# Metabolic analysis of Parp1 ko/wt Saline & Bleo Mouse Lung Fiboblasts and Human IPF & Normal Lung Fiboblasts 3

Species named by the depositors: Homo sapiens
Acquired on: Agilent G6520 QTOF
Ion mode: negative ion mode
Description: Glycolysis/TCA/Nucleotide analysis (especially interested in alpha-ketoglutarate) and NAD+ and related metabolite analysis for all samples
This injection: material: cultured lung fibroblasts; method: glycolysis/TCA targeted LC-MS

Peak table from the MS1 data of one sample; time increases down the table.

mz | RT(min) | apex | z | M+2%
387.991 | 17.20 | 6.7e2 | - | -
348.906 | 17.22 | 6.9e2 | - | -
358.983 | 17.22 | 6.6e2 | - | -
422.977 | 17.22 | 6.1e2 | - | -
318.981 | 17.22 | 5.5e2 | - | -
909.055 | 17.23 | 6.2e2 | - | -
571.046 | 17.23 | 5.2e2 | - | -
199.167 | 17.25 | 5.0e2 | - | -
348.902 | 17.27 | 9.1e2 | - | -
1007.999 | 17.27 | 5.9e2 | - | -
357.987 | 17.27 | 5.8e2 | - | -
269.245 | 17.27 | 5.0e2 | - | -
208.068 | 17.30 | 6.6e2 | - | -
253.913 | 17.30 | 4.9e2 | - | -
136.937 | 17.37 | 7.7e2 | - | -
1080.008 | 17.37 | 6.6e2 | - | -
665.328 | 17.37 | 6.1e2 | - | -
940.005 | 17.38 | 1.1e3 | - | -
728.993 | 17.38 | 1.0e3 | - | -
299.004 | 17.38 | 8.9e2 | - | -
856.980 | 17.38 | 8.9e2 | - | -
348.911 | 17.38 | 7.6e2 | - | -
693.968 | 17.38 | 7.3e2 | - | -
1010.012 | 17.38 | 6.2e2 | - | -
989.005 | 17.38 | 5.0e2 | - | -
116.969 | 17.40 | 9.9e2 | - | -
289.949 | 17.40 | 9.6e2 | - | -
311.165 | 17.40 | 7.1e2 | - | -
253.216 | 17.40 | 5.7e2 | - | -
192.959 | 17.43 | 7.1e2 | - | -
171.137 | 17.45 | 9.6e2 | - | -
200.985 | 17.45 | 7.2e2 | - | -
414.977 | 17.45 | 5.8e2 | - | -
248.040 | 17.47 | 5.9e2 | - | -
272.885 | 17.48 | 7.9e2 | - | -
136.892 | 17.48 | 6.0e2 | - | -
502.008 | 17.50 | 5.3e2 | - | -
311.168 | 17.52 | 1.0e3 | - | -
227.199 | 17.53 | 8.8e2 | - | -
195.903 | 17.55 | 8.5e2 | - | -
